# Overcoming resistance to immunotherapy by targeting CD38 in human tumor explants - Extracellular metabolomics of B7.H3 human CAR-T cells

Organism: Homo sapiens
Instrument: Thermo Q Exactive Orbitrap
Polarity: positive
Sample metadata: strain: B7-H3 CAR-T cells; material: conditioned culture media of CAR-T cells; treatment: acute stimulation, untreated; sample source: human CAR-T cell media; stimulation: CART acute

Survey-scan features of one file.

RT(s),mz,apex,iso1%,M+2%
1064,950.740,1.4e6,-,-
1064,793.766,8.2e5,-,-
1064,572.806,6.8e5,-,-
1064,739.314,6.2e5,-,-
1064,186.957,4.5e5,-,-
1065,601.847,1.1e6,-,-
1065,477.846,9.0e5,-,-
1065,519.839,7.7e5,-,-
1065,466.857,6.8e5,-,-
1065,572.852,6.3e5,-,-
1065,497.856,5.3e5,-,-
1065,817.720,5.2e5,-,-
1065,845.277,4.1e5,-,-
1066,928.759,3.0e6,-,-
1066,895.786,1.7e6,-,-
1066,866.725,1.7e6,-,-
1066,875.776,1.4e6,-,-
1066,886.766,1.2e6,-,-
1066,634.820,1.1e6,-,-
1066,561.829,1.1e6,-,-
1066,678.770,1.0e6,-,-
1066,824.766,8.9e5,-,-
1066,583.811,8.4e5,-,-
1066,593.807,8.2e5,-,-
1066,897.757,7.0e5,-,-
1066,142.967,6.2e5,-,-
1066,781.304,5.6e5,99,-
1066,765.742,5.5e5,-,-
1066,504.850,5.1e5,-,-
1066,728.322,4.9e5,-,-
1066,896.285,4.8e5,-,-
1066,442.875,4.6e5,-,-
1066,806.761,4.5e5,-,-
1066,699.769,4.4e5,-,-
1067,742.758,3.3e6,9,-
1067,769.812,1.9e6,15,-
1067,853.794,1.9e6,14,-
1067,932.704,1.6e6,-,-
1067,718.803,1.4e6,-,-
1067,687.802,1.3e6,-,-
1067,917.768,1.3e6,-,-
1067,605.793,1.1e6,-,-
1067,659.778,9.7e5,49,-
1067,758.820,9.6e5,-,-
1067,709.784,8.2e5,-,-
1067,700.797,6.7e5,-,-
1067,784.736,6.0e5,-,-
1067,302.905,5.7e5,-,-
1067,889.746,5.6e5,-,-
1067,979.767,5.5e5,-,-
1067,770.314,5.4e5,52,-
1067,812.304,5.0e5,77,-
1069,694.848,3.5e6,-,-
1069,968.777,2.7e6,-,-
1069,610.866,2.6e6,-,-
1069,105.042,2.4e6,-,-
1069,382.879,2.4e6,-,-
1069,778.830,2.3e6,-,-
1069,685.829,1.3e6,-,-
1069,948.766,1.3e6,-,-
1069,643.839,1.3e6,-,-
1069,581.839,1.1e6,-,-
1069,499.829,1.1e6,-,-
1069,937.776,1.0e6,-,-
1069,862.812,8.9e5,-,-
1069,842.802,8.9e5,-,-
1069,946.793,8.4e5,-,-
1069,645.811,8.3e5,-,-
1069,731.753,7.8e5,-,-
1069,317.916,6.3e5,-,-
1069,532.834,6.3e5,-,-
1069,510.852,6.1e5,-,-
1069,751.774,5.8e5,-,-
1069,104.008,5.7e5,-,-
1069,837.722,5.0e5,-,-
1069,792.295,5.0e5,-,-
1069,815.748,4.6e5,-,-
1069,528.856,4.3e5,-,-
1069,696.850,4.3e5,-,-
1069,72.758,4.1e5,-,-
1070,844.776,3.1e6,-,-
1070,833.786,1.8e6,-,-
1070,274.926,1.6e6,-,-
1070,954.685,1.4e6,-,-
1070,674.838,9.5e5,-,-
1070,320.904,9.0e5,-,-
1070,594.806,9.0e5,-,-
1070,783.778,8.6e5,-,-
1070,539.848,7.1e5,-,-
1070,243.287,6.9e5,-,-
1070,274.890,6.6e5,-,-
1070,907.277,6.6e5,119,-
1070,865.286,6.2e5,-,-
1070,655.331,4.6e5,-,-
1070,740.816,4.2e5,-,-
1071,698.766,3.3e6,-,-
1071,342.886,3.0e6,-,-
1071,464.859,2.0e6,-,-
1071,656.802,8.8e5,-,-
1071,762.766,7.6e5,-,-
